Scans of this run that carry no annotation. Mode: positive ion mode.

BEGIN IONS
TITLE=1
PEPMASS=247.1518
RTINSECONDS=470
83.0278 6
107.0320 12
124.0605 100
125.0650 6
148.0636 18
149.0674 4
165.0876 3
END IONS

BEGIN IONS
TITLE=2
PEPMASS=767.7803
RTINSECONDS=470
102.0984 3
380.2393 2
409.2611 3
438.2856 2
493.3302 2
525.3495 2
612.4125 3
612.9185 2
641.4310 2
670.4613 2
685.4371 4
686.4478 2
764.5189 2
767.7808 100
END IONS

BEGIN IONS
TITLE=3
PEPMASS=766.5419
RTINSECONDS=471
102.0979 38
415.9370 30
473.9769 35
493.3263 30
496.3237 29
512.6721 30
525.3491 64
525.8528 30
554.3694 29
641.9357 32
685.4401 100
686.4463 38
764.5195 54
764.7231 32
END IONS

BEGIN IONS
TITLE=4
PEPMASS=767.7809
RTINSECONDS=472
380.2434 2
438.2836 3
454.9618 2
496.3240 2
512.6761 2
554.3709 4
583.3990 3
612.4107 2
641.9366 2
685.4415 6
686.4371 2
764.5165 2
764.7229 2
767.7811 100
END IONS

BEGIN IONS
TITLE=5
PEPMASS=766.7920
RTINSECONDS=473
102.0991 34
380.2356 33
409.2603 55
438.2820 49
454.9631 38
473.9843 39
493.3244 33
496.3279 43
554.3708 36
583.3956 43
685.4379 100
686.4409 44
764.5224 54
764.7756 35
END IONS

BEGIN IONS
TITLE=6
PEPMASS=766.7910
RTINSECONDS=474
102.0976 47
380.2408 54
435.2786 38
467.3012 52
473.9783 37
493.3267 39
496.3240 57
525.3529 40
685.4361 100
686.4385 49
699.4731 39
735.1041 42
764.5271 61
764.7186 42
END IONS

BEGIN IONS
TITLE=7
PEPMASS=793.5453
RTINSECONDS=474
778.7762 21
779.0377 17
779.2830 21
779.5350 15
782.0372 30
782.2904 50
782.5395 40
782.7927 19
790.0366 16
790.2876 20
790.5422 12
790.7905 13
791.3284 11
793.5479 100
END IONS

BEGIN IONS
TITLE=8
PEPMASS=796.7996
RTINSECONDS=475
767.7808 35
768.0324 33
778.7866 29
782.0342 42
782.2889 81
782.5418 100
782.7892 55
783.0370 36
793.0439 34
793.2949 100
793.5453 83
793.7956 81
794.0460 41
796.7997 72
END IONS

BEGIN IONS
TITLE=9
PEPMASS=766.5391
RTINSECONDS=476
102.0993 67
409.2571 42
415.9280 41
435.2776 54
467.8038 40
496.8275 45
554.3668 41
612.4157 53
641.4279 48
685.4327 100
686.4415 40
764.3250 59
764.5176 58
764.9183 40
END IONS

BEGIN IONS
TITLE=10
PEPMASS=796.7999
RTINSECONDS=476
767.7797 44
768.0291 36
779.2809 25
782.0433 52
782.2923 88
782.5411 90
782.7889 54
783.0409 35
793.0494 31
793.2991 82
793.5441 100
793.7934 56
794.0499 35
796.7996 71
END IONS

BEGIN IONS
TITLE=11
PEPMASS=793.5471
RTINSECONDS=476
768.2775 14
778.7900 16
779.0256 23
779.2803 24
779.5390 25
781.5341 17
782.0363 41
782.2899 49
782.5386 26
782.7839 18
790.0413 17
790.2905 23
790.5412 24
793.5442 100
END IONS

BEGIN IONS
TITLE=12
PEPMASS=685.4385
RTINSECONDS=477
132.9617 1
172.9569 1
519.2677 1
685.4382 100
END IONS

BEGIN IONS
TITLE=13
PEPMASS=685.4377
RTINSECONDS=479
104.9635 1
186.9778 1
254.9684 1
519.2593 1
520.2606 1
683.4283 1
685.4380 100
END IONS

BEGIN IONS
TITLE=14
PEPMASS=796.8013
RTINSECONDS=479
767.7795 39
768.0311 32
779.0393 29
779.2894 21
782.0404 59
782.2922 100
782.5411 69
782.7883 45
783.0428 23
793.3014 80
793.5469 96
793.7993 62
794.0508 27
796.8012 76
END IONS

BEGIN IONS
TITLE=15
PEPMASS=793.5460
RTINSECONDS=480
583.3972 13
753.5184 13
767.7767 12
778.7821 12
779.0338 18
779.2823 13
779.5336 13
782.0413 33
782.2888 52
782.5377 26
790.2870 20
790.5364 24
790.7781 16
793.5446 100
END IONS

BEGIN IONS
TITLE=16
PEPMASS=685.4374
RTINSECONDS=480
104.9634 1
172.9582 1
186.9749 1
519.2554 1
683.4393 1
685.4368 100
END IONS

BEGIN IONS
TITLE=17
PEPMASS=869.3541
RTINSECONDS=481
767.7889 22
768.0331 27
851.8349 21
854.5989 31
854.8467 79
855.0911 100
855.3422 58
855.5899 30
865.8534 24
866.0977 21
866.3436 42
866.5959 38
866.8477 27
869.3531 96
END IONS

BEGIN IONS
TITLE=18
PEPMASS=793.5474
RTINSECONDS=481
767.7807 20
768.0328 22
778.7947 25
779.0356 22
779.2793 14
779.5278 17
782.0392 45
782.2925 48
782.5409 34
790.0383 28
790.2910 34
790.5366 22
791.0442 16
793.5500 100
END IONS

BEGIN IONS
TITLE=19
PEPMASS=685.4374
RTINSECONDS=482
104.9635 1
172.9616 1
186.9762 1
214.9490 1
519.2571 1
683.3430 1
683.4366 1
683.6319 1
685.4370 100
END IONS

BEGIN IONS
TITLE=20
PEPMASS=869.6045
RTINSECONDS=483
768.0262 15
782.2877 15
852.0878 22
852.3383 16
854.5947 34
854.8415 49
855.0945 43
855.3444 35
855.5938 24
866.0963 26
866.3493 22
866.5961 29
866.8522 20
869.6048 100
END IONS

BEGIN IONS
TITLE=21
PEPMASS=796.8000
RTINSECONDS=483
767.5267 37
767.7792 40
768.0334 32
782.0383 51
782.2902 100
782.5408 96
782.7940 60
783.0376 49
793.0389 34
793.2950 86
793.5441 86
793.7946 78
794.0477 39
796.8001 80
END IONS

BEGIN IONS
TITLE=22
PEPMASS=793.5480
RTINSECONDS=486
172.9618 9
778.7828 22
779.0400 12
779.2899 13
779.5364 12
781.3358 11
781.5420 12
782.0386 39
782.2905 27
782.5386 29
782.7935 12
790.0432 11
790.2997 9
793.5497 100
END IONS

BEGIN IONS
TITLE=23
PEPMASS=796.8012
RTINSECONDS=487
767.5267 23
767.7779 23
768.0344 23
782.0401 41
782.2896 78
782.5402 79
782.7904 59
783.0411 30
793.0451 33
793.2952 79
793.5468 100
793.7985 70
794.0497 40
796.8009 99
END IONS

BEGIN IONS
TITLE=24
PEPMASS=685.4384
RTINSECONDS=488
685.4378 100
END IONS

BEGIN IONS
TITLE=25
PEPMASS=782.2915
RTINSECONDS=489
116.1163 6
767.5294 38
767.7803 68
768.0325 56
768.2837 46
768.5321 20
768.7827 7
778.5278 5
778.7862 13
779.0375 17
779.2844 17
779.5372 14
779.7249 5
782.2900 100
END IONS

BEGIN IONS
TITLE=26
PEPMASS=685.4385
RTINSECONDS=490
685.4379 100
END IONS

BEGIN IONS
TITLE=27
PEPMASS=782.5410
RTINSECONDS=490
116.1161 8
767.5281 42
767.7807 66
768.0316 61
768.2810 41
768.5287 27
768.7796 8
778.7874 13
779.0355 17
779.2867 18
779.5359 14
779.7306 6
779.7849 7
782.5415 100
END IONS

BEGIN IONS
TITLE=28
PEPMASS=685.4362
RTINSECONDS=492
685.4362 100
END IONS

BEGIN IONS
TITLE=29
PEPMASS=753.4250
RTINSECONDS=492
88.0813 10
519.2557 1
685.4360 100
686.4374 47
687.4432 11
688.4443 2
703.4561 1
704.4504 1
726.4711 1
END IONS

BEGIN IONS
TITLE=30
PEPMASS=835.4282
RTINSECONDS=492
173.0582 2
685.4360 100
686.4397 47
687.4410 11
688.4517 2
767.7792 2
782.2928 2
782.5401 2
793.5427 3
796.5413 2
797.0494 2
815.5551 2
833.3346 2
833.5727 2
END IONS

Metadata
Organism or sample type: Paenibacillus
Acquired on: impact HD
Time: 48 h
Medium: Nutrient Broth
Material: bacterial culture extract
Dataset: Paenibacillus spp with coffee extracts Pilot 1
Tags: Paenibacillus, Coffee
MassIVE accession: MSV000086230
